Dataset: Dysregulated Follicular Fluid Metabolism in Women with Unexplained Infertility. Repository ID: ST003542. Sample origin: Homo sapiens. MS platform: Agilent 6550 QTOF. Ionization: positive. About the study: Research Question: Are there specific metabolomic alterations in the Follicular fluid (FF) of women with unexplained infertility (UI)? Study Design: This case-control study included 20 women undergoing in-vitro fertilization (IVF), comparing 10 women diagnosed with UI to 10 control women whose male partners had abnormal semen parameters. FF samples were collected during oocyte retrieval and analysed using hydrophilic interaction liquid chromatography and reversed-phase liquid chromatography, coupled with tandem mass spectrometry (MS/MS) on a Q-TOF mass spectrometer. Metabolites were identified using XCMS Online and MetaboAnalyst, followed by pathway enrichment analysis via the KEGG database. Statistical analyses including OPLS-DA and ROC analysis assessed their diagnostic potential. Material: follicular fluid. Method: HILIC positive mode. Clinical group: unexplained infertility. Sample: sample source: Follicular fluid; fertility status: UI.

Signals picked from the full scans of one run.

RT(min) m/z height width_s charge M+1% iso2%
0.98 304.297 1.7e5 12 1 20 -
0.98 372.240 7.5e4 15 - - -
0.98 358.225 6.8e4 19 - - -
0.98 413.263 5.8e4 12 1 23 -
0.98 685.431 5.5e4 12 1 42 17
0.98 332.328 4.4e4 12 - - -
0.98 537.390 4.3e4 16 - - -
0.98 326.375 2.3e4 16 - - -
0.98 707.485 1.8e4 13 1 50 -
0.98 441.295 1.6e4 12 - - -
1.03 338.340 1.3e6 9 1 21 -
1.03 663.449 6.0e4 12 1 45 -
1.03 512.499 5.2e4 21 - - -
1.03 634.447 3.1e4 9 - - -
1.03 590.421 3.0e4 15 - - -
1.03 722.501 3.0e4 15 - - -
1.03 678.473 2.9e4 9 - - -
1.03 766.524 2.4e4 21 - - -
1.03 512.411 2.1e4 18 - - -
1.03 556.437 1.9e4 18 1 37 -
1.03 502.370 1.9e4 15 - - -
1.03 600.463 1.8e4 18 - - -
1.03 250.176 1.7e4 15 - - -
1.03 468.385 1.6e4 18 - - -
1.03 301.139 1.6e4 12 - - -
1.03 526.426 1.5e4 21 - - -
1.03 570.453 1.5e4 18 - - -
1.03 644.488 1.5e4 15 - - -
1.03 614.477 1.3e4 25 - - -
1.03 721.507 1.3e4 12 - - -
1.03 424.359 1.2e4 15 - - -
1.03 658.502 1.1e4 25 - - -
1.03 341.263 1.1e4 25 - - -
1.03 688.515 1.1e4 15 - - -
1.03 702.526 1.0e4 12 - - -
1.03 540.442 8.9e3 25 - - -
1.09 609.279 9.8e6 12 1 47 9
1.09 389.249 3.4e5 9 1 18 -
1.09 374.300 7.3e4 21 - - -
1.09 367.266 7.1e4 9 - - -
1.09 447.290 6.7e4 9 - - -
1.09 631.258 6.2e4 9 - - -
1.09 376.315 6.1e4 21 1 25 -
1.09 442.333 4.7e4 9 1 34 -
1.09 607.260 3.1e4 18 - - -
1.09 608.266 2.7e4 19 - - -
1.09 139.122 2.3e4 25 - - -
1.09 786.511 2.2e4 9 - - -
1.09 742.485 2.0e4 9 - - -
1.09 390.292 1.8e4 9 - - -
1.09 768.531 1.6e4 9 - - -
1.09 643.406 1.4e4 9 - - -
1.09 122.095 1.2e4 21 - - -
1.09 429.314 1.2e4 9 - - -
1.09 227.198 1.2e4 12 - - -
1.09 458.344 1.1e4 15 - - -
1.09 507.325 1.1e4 15 - - -
1.09 473.340 9.1e3 9 - - -
1.09 621.390 8.9e3 12 - - -
1.13 437.191 3.2e6 12 1 22 4
1.13 415.209 2.1e6 15 1 23 3
1.13 453.165 1.4e6 12 1 25 8
1.13 274.272 6.2e5 19 1 15 -
1.13 119.084 4.7e5 12 1 9 -
1.13 316.210 3.4e5 12 - - -
1.13 130.158 2.9e5 19 1 8 -
1.13 331.207 2.3e5 21 - - -
1.13 432.235 1.8e5 12 1 25 16
1.13 302.303 1.7e5 9 - - -
1.13 485.355 1.3e5 12 1 27 7
1.13 303.175 1.2e5 12 - - -
1.13 330.334 1.2e5 9 - - -
1.13 150.126 1.0e5 16 1 10 -
1.13 472.267 7.2e4 9 - - -
1.13 608.381 7.0e4 12 - - -
1.13 652.407 6.1e4 12 1 50 -
1.13 780.454 4.6e4 12 - - -
1.13 384.292 4.5e4 12 - - -
1.13 358.365 4.2e4 9 1 20 -
1.13 696.432 3.8e4 19 - - -
1.13 273.166 3.5e4 21 - - -
1.13 288.287 3.4e4 9 - - -
1.13 135.079 3.3e4 9 - - -
1.13 697.445 3.3e4 9 - - -
1.13 281.136 3.1e4 12 - - -
1.13 392.310 2.3e4 12 - - -
1.13 740.458 2.3e4 15 - - -
1.13 258.277 2.2e4 9 - - -
1.13 281.193 2.2e4 12 - - -
1.13 295.115 2.1e4 9 - - -
1.13 675.435 1.9e4 9 - - -
1.13 318.297 1.8e4 25 - - -
1.13 105.069 1.8e4 12 - - -
1.13 148.111 1.8e4 30 - - -
1.13 347.199 1.8e4 9 - - -
1.13 741.384 1.7e4 12 - - -
1.13 384.769 1.6e4 9 - - -
1.13 613.336 1.5e4 12 - - -
1.13 360.235 1.5e4 12 - - -
1.13 569.311 1.5e4 12 - - -
1.13 356.349 1.4e4 9 - - -
1.13 115.053 1.4e4 9 - - -
1.13 625.274 1.3e4 16 - - -
1.13 784.484 1.3e4 9 - - -
1.13 631.409 1.2e4 9 - - -
1.13 529.380 1.2e4 12 - - -
1.13 657.362 9.8e3 12 - - -
1.18 289.160 1.8e5 12 - - -
1.18 245.134 1.3e5 12 1 10 -
1.18 516.294 1.3e5 12 1 30 -
1.18 459.246 1.1e5 12 - - -
1.18 692.402 7.9e4 12 - - -
1.18 604.350 7.5e4 13 1 29 -
1.18 246.241 7.3e4 23 - - -
1.18 564.355 7.1e4 12 1 28 -
1.18 736.428 6.5e4 12 - - -
1.18 473.263 6.4e4 12 - - -
1.18 520.329 6.3e4 12 - - -
1.18 476.303 5.9e4 16 - - -
1.18 560.323 5.8e4 13 1 25 -
1.18 530.307 5.2e4 12 - - -
1.18 272.183 4.8e4 19 - - -
1.18 388.251 4.1e4 17 - - -
1.18 114.090 3.8e4 23 - - -
1.18 650.390 3.7e4 10 2 50 -
1.18 230.246 3.6e4 12 - - -
1.18 694.416 3.2e4 10 2 56 -
1.18 382.412 3.1e4 16 - - -
1.18 672.404 3.1e4 10 2 61 -
1.18 259.150 3.1e4 12 - - -
1.18 565.279 3.0e4 13 1 27 -
1.18 243.181 3.0e4 13 2 30 -
1.18 628.379 2.8e4 10 2 66 -
1.18 606.365 2.8e4 10 2 51 -
1.18 521.253 2.8e4 17 - - -
1.18 349.180 2.7e4 13 - - -
1.18 716.431 2.2e4 10 2 67 -
1.18 248.219 2.2e4 29 - - -
1.18 393.207 2.2e4 22 1 31 -
1.18 346.219 2.2e4 13 - - -
1.18 116.106 2.0e4 13 - - -
1.18 446.249 1.9e4 12 - - -
1.18 584.353 1.8e4 13 - - -
1.18 333.185 1.7e4 12 - - -
1.18 327.199 1.7e4 17 - - -
1.18 481.258 1.6e4 12 - - -
1.18 188.091 1.6e4 13 - - -
1.18 319.167 1.3e4 10 - - -
1.18 433.278 1.3e4 10 - - -
1.18 184.122 1.3e4 19 - - -
1.18 371.225 1.2e4 13 - - -
1.18 156.064 1.2e4 10 - - -
1.18 499.272 9.9e3 17 - - -
1.18 518.308 9.3e3 13 - - -
1.23 231.119 2.0e5 17 1 10 -
1.23 275.144 9.9e4 13 1 11 -
1.23 305.154 4.4e4 17 - - -
1.23 185.127 3.8e4 18 - - -
1.23 239.146 3.4e4 21 - - -
1.23 344.224 2.8e4 17 - - -
1.23 477.227 2.3e4 21 - - -
1.23 283.173 2.2e4 17 - - -
1.23 133.083 2.2e4 17 - - -
1.23 433.201 2.1e4 18 1 21 -
1.23 363.200 1.8e4 10 - - -
1.23 253.162 1.8e4 13 - - -
1.23 100.075 1.7e4 21 - - -
1.23 389.175 1.6e4 18 - - -
1.23 118.086 1.3e4 52 - - -
1.23 300.199 1.2e4 19 - - -
1.23 320.161 1.2e4 14 - - -
1.23 209.137 1.1e4 17 - - -
1.23 505.275 1.1e4 10 - - -
1.23 350.172 1.1e4 56 - - -
1.23 391.196 1.1e4 10 - - -
1.23 290.266 1.1e4 35 - - -
1.23 428.246 9.3e3 18 - - -
1.23 277.103 9.1e3 18 - - -
1.30 261.129 8.8e4 21 1 11 -
1.30 187.092 3.6e4 18 - - -
1.30 207.109 3.5e4 18 1 10 -
1.30 195.121 2.6e4 18 - - -
1.30 163.121 1.6e4 18 - - -
1.30 227.173 1.4e4 31 - - -
1.30 345.150 1.1e4 22 - - -
1.35 217.103 2.2e5 18 1 7 -
1.42 173.077 1.3e5 19 1 5 -
1.42 218.209 2.0e4 25 - - -
1.42 123.054 1.1e4 15 - - -
1.48 217.168 9.3e4 32 1 15 -
1.48 293.241 6.8e4 34 1 14 -
1.48 249.074 4.6e4 63 1 12 -
1.55 246.204 1.1e5 24 1 12 -
1.55 208.152 6.5e4 28 1 11 -
1.55 287.071 1.5e4 33 - - -
1.55 160.132 1.4e4 35 - - -
1.55 153.064 1.0e4 21 - - -
1.55 340.256 9.2e3 32 - - -
1.61 172.038 1.6e4 21 - - -
1.61 223.103 1.2e4 25 - - -
